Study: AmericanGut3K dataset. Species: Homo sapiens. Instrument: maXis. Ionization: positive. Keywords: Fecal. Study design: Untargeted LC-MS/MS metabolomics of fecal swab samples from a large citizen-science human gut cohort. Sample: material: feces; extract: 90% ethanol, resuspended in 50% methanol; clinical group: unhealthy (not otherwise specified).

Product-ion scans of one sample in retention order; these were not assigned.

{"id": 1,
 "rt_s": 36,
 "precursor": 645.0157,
 "mz_values": [153.0438, 330.3655, 330.9406, 346.0139, 349.8820, 363.4242, 385.0317, 407.1523, 429.4602, 430.1176, 439.9515, 456.0599, 476.1169, 480.0337, 555.8994, 557.4845, 559.9747, 622.0422, 632.6478, 645.0189],
 "intensity_values": [30, 32, 28, 35, 26, 43, 21, 40, 26, 27, 22, 30, 27, 27, 30, 28, 20, 48, 27, 100]}

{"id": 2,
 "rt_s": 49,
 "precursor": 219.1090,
 "mz_values": [158.0831, 176.9304, 186.9346, 190.0566, 192.0373, 194.9910, 196.9462, 202.1065, 217.1073, 219.1120],
 "intensity_values": [43, 63, 26, 42, 39, 33, 26, 22, 83, 100]}

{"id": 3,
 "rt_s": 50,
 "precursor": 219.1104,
 "mz_values": [118.9633, 132.9584, 166.9521, 177.0100, 186.9240, 194.9509, 195.9388, 202.1034, 217.1052],
 "intensity_values": [14, 15, 23, 20, 24, 18, 24, 29, 100]}

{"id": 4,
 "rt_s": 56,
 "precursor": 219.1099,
 "mz_values": [105.0736, 117.9741, 150.9756, 159.9949, 176.9260, 177.0227, 178.9307, 186.0251, 186.9226, 204.8844, 217.1119, 219.1100],
 "intensity_values": [22, 19, 22, 26, 22, 22, 14, 18, 12, 18, 89, 100]}

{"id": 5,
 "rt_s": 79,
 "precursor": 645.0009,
 "mz_values": [228.9814, 330.9055, 385.9599, 387.2339, 466.8896, 523.8294, 554.3543, 559.7576, 560.7573, 565.7020, 572.9063, 582.0098, 598.3737, 617.9864, 622.0363, 622.9780, 640.7286, 641.0090, 645.0082],
 "intensity_values": [29, 17, 31, 23, 19, 22, 18, 34, 29, 19, 17, 20, 35, 16, 16, 19, 27, 24, 100]}

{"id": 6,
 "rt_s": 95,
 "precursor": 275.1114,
 "mz_values": [178.9726, 201.9679, 203.0419, 205.9183, 210.9047, 210.9690, 231.0793, 238.8851, 259.1102, 275.1115],
 "intensity_values": [4, 8, 10, 10, 6, 8, 7, 8, 15, 100]}

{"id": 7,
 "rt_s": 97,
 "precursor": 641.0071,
 "mz_values": [254.9234, 345.9192, 354.0139, 368.8298, 380.4569, 391.0506, 394.8971, 410.8740, 432.8704, 443.3456, 456.0557, 460.8560, 498.0084, 502.9020, 504.9857, 558.1525, 589.6736, 591.8040, 601.9399, 602.0194, 618.0341, 623.7712],
 "intensity_values": [35, 43, 59, 35, 65, 39, 53, 37, 41, 49, 35, 33, 33, 69, 35, 39, 39, 65, 39, 100, 33, 39]}

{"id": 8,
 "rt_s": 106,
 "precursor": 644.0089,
 "mz_values": [198.9771, 224.8671, 320.0737, 418.8713, 452.7272, 455.9825, 462.9215, 486.0128, 550.8492, 553.6773, 559.9508, 582.4099, 590.7939, 600.4370, 602.0234, 603.0187, 635.7197, 637.9742, 641.0013, 641.5067, 644.0096],
 "intensity_values": [4, 4, 4, 5, 4, 4, 5, 5, 4, 4, 3, 5, 3, 3, 17, 3, 4, 4, 23, 5, 100]}

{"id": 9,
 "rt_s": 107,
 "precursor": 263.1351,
 "mz_values": [261.0924, 261.1315, 263.1360],
 "intensity_values": [5, 100, 22]}

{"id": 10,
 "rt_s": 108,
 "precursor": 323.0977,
 "mz_values": [124.9911, 133.0106, 145.0173, 163.0250, 164.9121, 181.0392, 189.0416, 190.9972, 203.0630, 207.0557, 222.9283, 229.9975, 233.0715, 251.0849, 277.0933, 278.0964, 278.7529, 279.0946, 280.9208, 295.1067, 320.8867, 323.1014],
 "intensity_values": [6, 4, 8, 4, 5, 9, 7, 4, 5, 13, 6, 6, 14, 8, 100, 5, 4, 4, 4, 13, 4, 14]}

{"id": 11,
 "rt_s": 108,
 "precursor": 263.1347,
 "mz_values": [207.8969, 241.9774, 261.1313, 263.1356],
 "intensity_values": [3, 3, 100, 42]}

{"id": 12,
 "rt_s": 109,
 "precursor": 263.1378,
 "mz_values": [261.1310, 263.1351],
 "intensity_values": [100, 39]}

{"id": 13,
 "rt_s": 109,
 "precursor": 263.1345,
 "mz_values": [201.8294, 234.1321, 239.0755, 261.1311, 261.2664, 263.1363],
 "intensity_values": [2, 3, 2, 100, 3, 31]}

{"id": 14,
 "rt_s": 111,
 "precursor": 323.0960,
 "mz_values": [150.0180, 161.0098, 162.9881, 163.0316, 181.0405, 189.0398, 190.0485, 201.0473, 205.0422, 207.0389, 207.0563, 216.9275, 225.0714, 233.0670, 251.0788, 263.0345, 274.7983, 277.0976, 278.0995, 285.8938, 295.1001, 316.8406],
 "intensity_values": [6, 4, 7, 4, 9, 7, 6, 7, 5, 4, 6, 5, 7, 5, 21, 4, 5, 100, 9, 5, 11, 4]}

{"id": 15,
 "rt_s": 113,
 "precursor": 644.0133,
 "mz_values": [125.1014, 338.7791, 422.9075, 423.0258, 432.9800, 452.3121, 463.0265, 466.1589, 468.2532, 477.7668, 485.9519, 492.8285, 494.3869, 522.9268, 539.9702, 547.0189, 578.1147, 602.0264, 623.8269, 641.0026, 641.4924, 644.0080],
 "intensity_values": [7, 8, 5, 7, 5, 6, 5, 6, 9, 6, 6, 6, 8, 7, 5, 6, 7, 14, 5, 9, 6, 100]}

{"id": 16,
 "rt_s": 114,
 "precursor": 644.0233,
 "mz_values": [174.9955, 288.9321, 303.1958, 308.0539, 326.9461, 404.7998, 415.9801, 431.1225, 437.9368, 441.0891, 491.1905, 515.7646, 540.8335, 582.0057, 583.3250, 602.0227, 602.7802, 622.0349, 626.9955, 640.9325, 641.0018, 641.2342],
 "intensity_values": [25, 27, 33, 27, 48, 26, 27, 31, 28, 41, 38, 23, 31, 38, 23, 100, 24, 34, 34, 34, 72, 27]}

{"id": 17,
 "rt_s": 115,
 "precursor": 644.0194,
 "mz_values": [199.8587, 242.9753, 353.0129, 390.8154, 390.9852, 402.8884, 419.9644, 440.7969, 461.0498, 485.0981, 499.9880, 534.7036, 557.9557, 560.4748, 562.0128, 573.1990, 587.6500, 599.1168, 602.0172, 641.0105, 642.3430, 644.0143],
 "intensity_values": [7, 6, 10, 7, 6, 9, 8, 9, 6, 7, 6, 6, 10, 8, 8, 7, 5, 6, 10, 18, 6, 100]}

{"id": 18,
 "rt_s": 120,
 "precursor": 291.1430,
 "mz_values": [80.0609, 196.9036, 199.0545, 206.9286, 218.9477, 251.0947, 259.1228, 266.8902, 285.0355, 289.1374, 291.1407],
 "intensity_values": [8, 6, 6, 8, 6, 6, 14, 8, 10, 5, 100]}

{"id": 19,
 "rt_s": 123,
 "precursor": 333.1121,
 "mz_values": [140.0646, 173.8679, 199.0289, 219.9639, 227.2092, 228.0670, 231.0798, 232.0827, 238.9087, 249.0639, 253.0310, 261.1260, 270.0807, 282.8423, 287.1323, 296.1503, 299.1731, 300.0173, 315.6687, 327.0767, 331.1279, 333.1160],
 "intensity_values": [9, 7, 7, 6, 20, 9, 22, 16, 11, 6, 7, 7, 9, 11, 6, 6, 6, 12, 6, 5, 6, 100]}

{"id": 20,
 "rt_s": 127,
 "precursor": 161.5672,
 "mz_values": [82.0776, 84.9555, 100.9910, 119.0033, 125.9886, 126.0445, 132.9569, 139.0522, 145.0169, 147.1102, 148.0531, 151.0211],
 "intensity_values": [10, 7, 6, 30, 7, 57, 11, 100, 8, 8, 33, 5]}

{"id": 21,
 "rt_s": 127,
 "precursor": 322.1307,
 "mz_values": [143.0805, 162.1488, 175.0513, 184.0000, 189.0415, 217.0328, 223.1188, 231.0516, 233.0759, 235.0569, 238.1033, 261.1326, 267.8831, 277.0526, 277.1198, 297.6793, 303.1513, 305.1431, 308.6993, 319.1373, 320.1419, 322.1348],
 "intensity_values": [7, 5, 9, 5, 6, 7, 4, 8, 4, 8, 4, 9, 6, 10, 7, 5, 9, 4, 6, 5, 100, 27]}

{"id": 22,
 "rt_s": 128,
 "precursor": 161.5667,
 "mz_values": [80.9425, 82.0156, 89.0570, 97.0123, 100.0293, 100.9903, 104.0321, 113.0366, 116.0020, 117.0402, 119.0053, 126.0441, 127.0480, 127.0768, 128.9487, 135.0452, 139.0512, 143.0011, 145.0195, 146.0510, 148.0564, 154.0580],
 "intensity_values": [6, 7, 12, 9, 25, 20, 18, 20, 7, 16, 21, 100, 9, 9, 7, 9, 79, 10, 27, 12, 51, 8]}

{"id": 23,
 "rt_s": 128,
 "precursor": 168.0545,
 "mz_values": [80.0549, 84.9610, 85.0190, 98.0522, 100.0242, 102.9622, 112.0168, 126.0441, 139.0525, 139.9795, 144.9638, 144.9973, 147.0423, 148.0616, 151.1056, 154.9670, 155.0433, 168.0549],
 "intensity_values": [3, 12, 4, 2, 6, 4, 2, 10, 30, 2, 6, 4, 3, 5, 3, 3, 9, 100]}

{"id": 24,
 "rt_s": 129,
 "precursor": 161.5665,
 "mz_values": [91.0237, 100.0299, 100.9914, 105.0312, 113.0348, 115.0047, 125.9650, 126.0448, 131.0586, 135.0503, 137.9897, 139.0508, 139.9837, 145.0163, 146.9980, 148.0330, 148.0569, 155.9574],
 "intensity_values": [5, 13, 17, 5, 4, 5, 4, 53, 10, 18, 6, 100, 3, 16, 5, 5, 63, 4]}

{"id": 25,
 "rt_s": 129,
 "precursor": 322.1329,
 "mz_values": [261.1296, 262.1345, 303.1402, 319.1353, 320.1395, 322.1359],
 "intensity_values": [3, 11, 3, 2, 100, 6]}

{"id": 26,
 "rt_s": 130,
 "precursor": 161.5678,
 "mz_values": [100.9909, 117.0410, 119.0035, 126.0413, 132.9689, 135.0511, 138.9863, 139.0350, 139.0528, 139.1858, 145.0198, 148.0598],
 "intensity_values": [18, 23, 13, 23, 16, 47, 27, 20, 100, 15, 42, 32]}

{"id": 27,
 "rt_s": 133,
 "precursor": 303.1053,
 "mz_values": [113.0590, 133.1018, 157.0817, 171.0767, 227.1315, 239.0264, 245.0435, 274.8892, 275.1133, 279.0186, 284.1726, 285.1800, 303.1074],
 "intensity_values": [17, 6, 6, 4, 7, 5, 8, 6, 8, 7, 6, 8, 100]}

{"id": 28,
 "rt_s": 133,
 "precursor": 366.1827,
 "mz_values": [90.9749, 207.0856, 218.9294, 254.0173, 267.1676, 277.1018, 290.8860, 296.9617, 303.0760, 321.1152, 337.2112, 339.2315, 341.0562, 347.1697, 348.1671, 349.1704, 350.1382, 359.9510, 366.1817],
 "intensity_values": [5, 4, 10, 6, 7, 5, 5, 6, 5, 5, 6, 8, 4, 100, 14, 10, 4, 4, 36]}

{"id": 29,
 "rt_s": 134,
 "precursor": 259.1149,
 "mz_values": [110.1055, 142.9070, 156.1288, 170.9300, 201.0553, 230.2492, 244.0784, 246.9803, 250.9344, 259.1161],
 "intensity_values": [7, 8, 6, 5, 6, 3, 6, 7, 5, 100]}

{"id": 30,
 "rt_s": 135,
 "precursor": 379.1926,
 "mz_values": [116.0708, 143.9657, 177.0269, 203.0533, 211.0553, 222.9248, 227.2129, 229.0315, 251.0213, 251.0719, 291.9250, 293.0084, 302.1008, 314.8775, 315.1243, 322.8744, 327.0377, 341.7991, 361.1448, 362.1418, 377.1423, 379.1928],
 "intensity_values": [8, 6, 12, 8, 8, 6, 9, 5, 7, 7, 10, 8, 8, 6, 6, 5, 9, 6, 17, 8, 35, 100]}

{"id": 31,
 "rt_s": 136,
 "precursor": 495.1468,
 "mz_values": [142.9390, 152.0937, 199.0977, 200.9776, 213.1229, 237.0727, 292.8659, 312.9840, 336.7055, 337.2080, 344.2168, 362.1058, 375.2025, 376.2057, 394.9243, 407.1233, 415.1669, 415.3771, 416.0591, 429.3163, 493.1510, 495.1448],
 "intensity_values": [4, 5, 3, 5, 4, 4, 4, 3, 5, 5, 5, 6, 11, 7, 4, 4, 4, 3, 4, 4, 8, 100]}

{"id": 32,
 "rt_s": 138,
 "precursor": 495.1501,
 "mz_values": [91.0555, 177.0258, 183.0751, 193.0498, 197.1158, 213.0222, 233.0833, 257.0031, 265.0870, 288.9202, 292.9487, 329.8510, 371.2234, 375.1180, 375.1981, 397.9208, 415.1962, 452.3208, 492.1213, 493.2212, 493.4433, 495.1493],
 "intensity_values": [9, 14, 8, 8, 10, 6, 6, 7, 6, 6, 6, 6, 7, 11, 11, 6, 9, 7, 11, 8, 8, 100]}

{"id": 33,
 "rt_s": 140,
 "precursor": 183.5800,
 "mz_values": [89.9403, 97.9688, 100.0285, 113.0376, 118.9434, 118.9820, 126.0445, 127.9742, 132.9489, 135.0479, 139.0513, 145.0156, 148.0550, 149.0637, 159.9683, 160.0608, 161.0666, 163.0287, 167.0227, 167.1086, 181.0399, 181.1381],
 "intensity_values": [5, 11, 5, 5, 5, 5, 30, 5, 8, 12, 67, 22, 30, 5, 8, 9, 100, 27, 5, 5, 7, 5]}

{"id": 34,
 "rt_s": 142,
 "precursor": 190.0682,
 "mz_values": [86.9727, 121.9673, 126.0455, 139.0503, 139.9811, 148.0554, 149.9595, 152.0566, 161.0664, 163.0291, 166.9792, 167.9764, 168.0544, 177.0090, 187.9982, 190.0693],
 "intensity_values": [5, 4, 17, 18, 4, 13, 5, 8, 25, 3, 4, 5, 6, 3, 5, 100]}

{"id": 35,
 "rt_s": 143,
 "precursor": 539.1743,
 "mz_values": [131.0878, 178.1262, 179.0174, 215.0843, 239.0856, 270.9585, 282.1269, 293.8851, 375.1998, 391.0154, 419.2290, 420.2258, 424.1393, 437.2420, 472.5498, 500.8809, 501.1493, 501.4661, 502.0347, 516.4530, 537.1534, 539.1779],
 "intensity_values": [7, 6, 7, 6, 10, 5, 8, 6, 10, 5, 21, 10, 5, 6, 6, 5, 6, 6, 5, 6, 7, 100]}

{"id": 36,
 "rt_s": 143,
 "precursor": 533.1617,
 "mz_values": [205.1140, 228.9863, 233.0745, 280.8090, 296.9499, 303.1220, 317.0620, 359.8979, 360.7468, 373.2273, 402.0149, 407.1480, 437.2400, 438.2349, 453.1296, 453.2081, 464.1361, 467.2565, 484.0450, 484.1688, 531.2062, 533.1596],
 "intensity_values": [7, 6, 19, 6, 9, 7, 8, 9, 6, 9, 12, 8, 100, 16, 7, 18, 7, 8, 6, 7, 54, 40]}

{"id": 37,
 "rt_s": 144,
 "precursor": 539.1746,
 "mz_values": [103.0721, 131.0825, 151.0373, 166.0886, 208.9248, 215.0751, 218.0990, 221.0064, 239.0884, 376.2082, 377.8439, 419.2304, 420.2301, 437.2494, 457.8278, 459.2166, 470.4650, 500.0893, 516.7851, 537.1681, 537.1902, 539.1764],
 "intensity_values": [4, 4, 3, 3, 5, 3, 5, 5, 4, 5, 5, 6, 6, 6, 4, 6, 4, 4, 4, 6, 6, 100]}

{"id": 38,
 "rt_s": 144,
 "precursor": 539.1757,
 "mz_values": [133.0900, 142.9399, 156.0670, 181.0725, 207.1729, 221.0720, 239.0835, 265.0996, 369.2413, 408.3290, 419.2281, 420.2361, 420.3285, 427.0210, 439.2322, 444.5072, 446.0578, 460.3778, 482.0981, 507.2956, 520.2111, 539.1759],
 "intensity_values": [3, 3, 2, 2, 2, 2, 4, 2, 2, 2, 11, 8, 3, 2, 2, 3, 3, 4, 2, 2, 2, 100]}

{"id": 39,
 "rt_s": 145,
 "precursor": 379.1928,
 "mz_values": [89.0577, 125.0705, 153.0896, 155.1042, 166.0650, 167.9342, 177.1253, 182.0834, 220.1001, 227.1945, 229.9151, 256.9245, 300.9625, 315.0686, 328.8087, 337.8281, 347.1701, 349.1880, 350.0956, 357.0056, 377.1412, 377.2312],
 "intensity_values": [16, 16, 12, 19, 18, 14, 21, 19, 16, 12, 12, 26, 18, 12, 19, 12, 63, 14, 27, 21, 100, 30]}

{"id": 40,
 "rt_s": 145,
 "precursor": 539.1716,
 "mz_values": [125.0020, 126.9425, 140.0894, 140.9892, 142.9416, 232.8929, 302.9889, 306.0226, 315.0576, 349.1652, 417.7357, 419.2217, 447.9088, 479.9776, 495.5944, 507.2318, 515.9633, 519.0482, 519.5880, 531.0168, 537.2641, 539.1713],
 "intensity_values": [6, 7, 5, 4, 5, 5, 5, 4, 5, 5, 5, 31, 4, 4, 4, 4, 5, 4, 4, 4, 5, 100]}

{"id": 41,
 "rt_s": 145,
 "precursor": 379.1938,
 "mz_values": [130.0624, 136.0791, 162.9041, 166.9750, 214.9942, 221.8120, 227.2081, 231.1001, 247.0570, 256.8990, 266.9010, 313.1987, 315.1385, 319.0364, 336.9420, 337.1787, 347.1552, 348.1693, 349.1833, 377.1399, 377.2079, 379.1913],
 "intensity_values": [7, 6, 6, 6, 4, 4, 11, 5, 5, 5, 6, 4, 7, 6, 4, 4, 11, 6, 4, 26, 6, 100]}

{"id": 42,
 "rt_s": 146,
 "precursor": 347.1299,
 "mz_values": [86.0968, 165.0751, 174.8745, 193.0810, 200.9291, 210.9662, 229.0849, 247.1305, 250.9393, 265.0381, 285.1717, 298.1391, 309.0709, 309.1402, 324.0170, 324.0469, 324.8287, 330.0895, 341.0519, 344.8235, 345.1596, 347.1304],
 "intensity_values": [8, 8, 8, 5, 6, 5, 8, 6, 9, 5, 4, 5, 7, 7, 7, 8, 4, 7, 5, 7, 6, 100]}

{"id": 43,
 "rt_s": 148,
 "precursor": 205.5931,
 "mz_values": [113.0390, 120.0453, 126.0426, 135.0498, 139.0484, 143.0038, 145.0191, 148.0577, 160.0558, 160.8764, 161.0202, 161.0653, 163.0277, 164.0309, 174.0736, 176.9400, 179.0242, 182.1125, 183.0784, 184.0730, 189.0448, 194.0183],
 "intensity_values": [2, 3, 8, 2, 10, 6, 13, 21, 4, 3, 3, 54, 25, 5, 4, 4, 2, 3, 100, 3, 11, 3]}

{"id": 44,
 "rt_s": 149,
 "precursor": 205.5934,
 "mz_values": [100.9864, 125.0345, 126.0404, 127.0485, 132.0538, 135.0511, 138.0483, 139.0501, 145.0176, 148.0593, 156.0168, 160.0607, 161.0647, 163.0259, 171.9863, 174.0741, 181.0352, 183.0809, 189.0439, 191.0144, 197.9554, 201.9814],
 "intensity_values": [5, 5, 13, 6, 5, 6, 5, 54, 44, 18, 7, 6, 91, 20, 5, 14, 6, 100, 16, 6, 5, 4]}

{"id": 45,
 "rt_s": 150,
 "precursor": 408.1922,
 "mz_values": [349.1833, 350.1872, 351.1880, 408.1918],
 "intensity_values": [52, 8, 3, 100]}

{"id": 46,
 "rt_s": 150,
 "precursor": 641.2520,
 "mz_values": [89.0610, 133.0862, 156.0114, 177.1125, 221.1405, 271.0302, 283.1712, 371.2263, 372.2292],
 "intensity_values": [17, 27, 12, 11, 5, 7, 2, 100, 16]}

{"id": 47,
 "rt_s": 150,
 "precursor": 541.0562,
 "mz_values": [108.0462, 116.0280, 156.0113, 157.0150, 177.9745, 271.0308, 272.0352, 273.0292, 459.2902],
 "intensity_values": [3, 3, 44, 3, 2, 100, 12, 10, 4]}

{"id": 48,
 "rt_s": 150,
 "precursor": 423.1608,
 "mz_values": [145.0186, 153.0487, 174.0010, 177.1110, 203.0650, 207.0517, 215.9779, 233.0717, 251.0792, 253.0604, 265.9589, 277.1073, 292.1116, 292.2010, 321.1211, 337.1412, 363.1581, 368.0103, 403.8506, 416.7661, 421.1696, 423.1579],
 "intensity_values": [2, 3, 3, 2, 2, 5, 2, 2, 3, 2, 2, 4, 2, 3, 3, 2, 13, 3, 3, 2, 76, 100]}

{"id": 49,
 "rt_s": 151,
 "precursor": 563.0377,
 "mz_values": [113.0634, 176.8950, 197.0583, 224.0216, 246.0977, 252.0330, 255.0639, 259.0929, 263.0969, 271.0387, 280.9284, 293.0125, 294.0138, 295.0180, 428.2766, 471.1175, 481.2649, 482.2788, 483.2699, 484.2753, 534.9741, 561.2956],
 "intensity_values": [3, 4, 4, 4, 4, 5, 3, 3, 4, 4, 3, 100, 11, 4, 4, 5, 44, 10, 4, 4, 5, 5]}

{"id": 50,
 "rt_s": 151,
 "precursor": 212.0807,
 "mz_values": [88.9897, 107.0712, 118.9870, 125.9851, 126.0439, 139.0510, 148.0555, 148.9921, 161.0620, 163.0272, 165.0204, 167.9226, 169.0911, 174.0509, 177.0423, 183.0785, 184.0703, 185.0352, 189.0471, 190.0700, 209.0552, 212.0791],
 "intensity_values": [12, 7, 6, 6, 5, 12, 15, 5, 29, 6, 6, 9, 6, 6, 6, 23, 7, 7, 14, 19, 6, 100]}

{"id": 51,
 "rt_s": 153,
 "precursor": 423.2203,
 "mz_values": [147.0149, 169.1237, 171.0366, 175.1371, 179.0133, 207.0869, 260.0816, 306.9060, 307.1540, 312.9446, 313.0884, 321.2043, 346.0009, 363.1609, 364.1648, 365.1650, 372.7294, 375.9835, 391.1956, 417.1515, 421.1677, 423.2223],
 "intensity_values": [3, 3, 3, 4, 4, 4, 4, 5, 3, 3, 3, 3, 3, 6, 5, 3, 3, 3, 7, 4, 91, 100]}

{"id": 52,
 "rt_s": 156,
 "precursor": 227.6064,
 "mz_values": [93.0303, 139.0528, 143.0056, 145.0184, 145.9300, 148.0581, 161.0655, 162.0697, 163.0277, 166.9703, 171.0353, 173.0116, 174.0704, 181.0372, 183.0780, 189.0418, 196.0816, 205.0915, 206.0968, 207.0536, 219.9755, 226.0974],
 "intensity_values": [4, 12, 4, 10, 4, 5, 61, 3, 38, 4, 4, 3, 15, 5, 60, 36, 9, 100, 4, 46, 4, 6]}

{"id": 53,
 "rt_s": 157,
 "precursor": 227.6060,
 "mz_values": [89.0627, 100.9926, 115.0060, 126.0436, 139.0528, 141.9633, 145.0177, 161.0661, 163.0279, 167.0207, 170.9684, 171.0343, 174.0749, 181.0347, 181.9532, 183.0784, 189.0448, 197.0999, 199.1215, 205.0911, 207.0527, 225.0664],
 "intensity_values": [6, 4, 4, 7, 18, 3, 28, 27, 23, 5, 3, 5, 10, 4, 5, 50, 23, 4, 4, 100, 34, 5]}

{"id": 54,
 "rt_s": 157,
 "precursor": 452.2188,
 "mz_values": [393.2100, 394.2118, 452.2198],
 "intensity_values": [54, 9, 100]}

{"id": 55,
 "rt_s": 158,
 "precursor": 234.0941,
 "mz_values": [89.0541, 139.0522, 147.0360, 148.0593, 152.0630, 159.0501, 161.0096, 161.0668, 162.0632, 174.0719, 183.0749, 189.0483, 193.9298, 195.0579, 196.0859, 202.0660, 203.0783, 205.0188, 205.0888, 212.0809, 217.1046, 234.0952],
 "intensity_values": [5, 11, 5, 14, 8, 9, 10, 20, 6, 18, 10, 6, 4, 6, 8, 7, 7, 12, 16, 4, 4, 100]}

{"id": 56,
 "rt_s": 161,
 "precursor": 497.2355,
 "mz_values": [451.2252, 495.2413, 497.2368],
 "intensity_values": [3, 92, 100]}

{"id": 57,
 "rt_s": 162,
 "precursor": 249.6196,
 "mz_values": [100.9893, 124.9893, 125.1214, 126.0426, 139.0532, 145.0175, 152.0606, 161.0646, 163.0283, 181.0421, 183.0797, 189.0419, 196.0855, 205.0379, 205.0927, 207.0540, 215.0668, 225.0624, 227.1046, 231.0564, 233.0708, 234.0732],
 "intensity_values": [8, 4, 4, 4, 11, 13, 8, 31, 23, 17, 37, 16, 9, 4, 35, 42, 4, 8, 100, 5, 30, 3]}

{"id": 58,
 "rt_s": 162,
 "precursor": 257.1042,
 "mz_values": [89.0607, 116.9654, 137.0332, 138.0325, 145.0193, 147.0376, 148.0407, 160.0464, 160.9908, 161.0525, 168.0635, 180.0016, 182.0606, 204.0715, 205.0140, 205.0884, 207.0151, 223.0273, 233.0352, 248.0336, 249.0401, 257.1055],
 "intensity_values": [14, 7, 8, 14, 6, 30, 18, 30, 6, 12, 10, 6, 16, 13, 22, 10, 5, 15, 6, 6, 23, 100]}

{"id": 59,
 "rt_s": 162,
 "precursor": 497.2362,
 "mz_values": [437.2326, 495.2414, 497.2369],
 "intensity_values": [4, 100, 88]}

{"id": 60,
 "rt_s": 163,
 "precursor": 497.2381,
 "mz_values": [437.2350, 438.2387, 495.2417, 497.2394],
 "intensity_values": [13, 3, 100, 14]}

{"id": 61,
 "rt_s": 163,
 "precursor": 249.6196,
 "mz_values": [100.9916, 117.0409, 118.9974, 135.0506, 139.0543, 145.0160, 152.0598, 154.0047, 161.0654, 163.0267, 164.0310, 174.0755, 181.0376, 183.0775, 187.0347, 189.0432, 193.0670, 196.0878, 205.0891, 207.0548, 227.1070, 233.0714],
 "intensity_values": [8, 6, 5, 7, 14, 21, 5, 8, 35, 13, 5, 7, 11, 26, 5, 35, 9, 16, 13, 46, 100, 41]}

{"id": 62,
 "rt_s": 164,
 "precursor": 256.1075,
 "mz_values": [88.9921, 95.0273, 139.0555, 145.0165, 146.0410, 147.0361, 152.0542, 156.0429, 161.0598, 168.0561, 174.0747, 182.0592, 183.0767, 189.0499, 193.1087, 197.1206, 207.0580, 218.0940, 227.1064, 230.9338, 251.0829, 256.1052],
 "intensity_values": [7, 6, 15, 12, 7, 6, 7, 8, 12, 6, 7, 6, 12, 6, 6, 6, 7, 7, 11, 6, 16, 100]}

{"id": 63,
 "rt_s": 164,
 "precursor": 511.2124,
 "mz_values": [122.0607, 141.9661, 163.0287, 301.1699, 451.2157, 452.2186, 493.1258, 497.2466, 509.2220, 509.6064, 511.2146],
 "intensity_values": [2, 2, 2, 2, 10, 2, 2, 2, 100, 2, 52]}
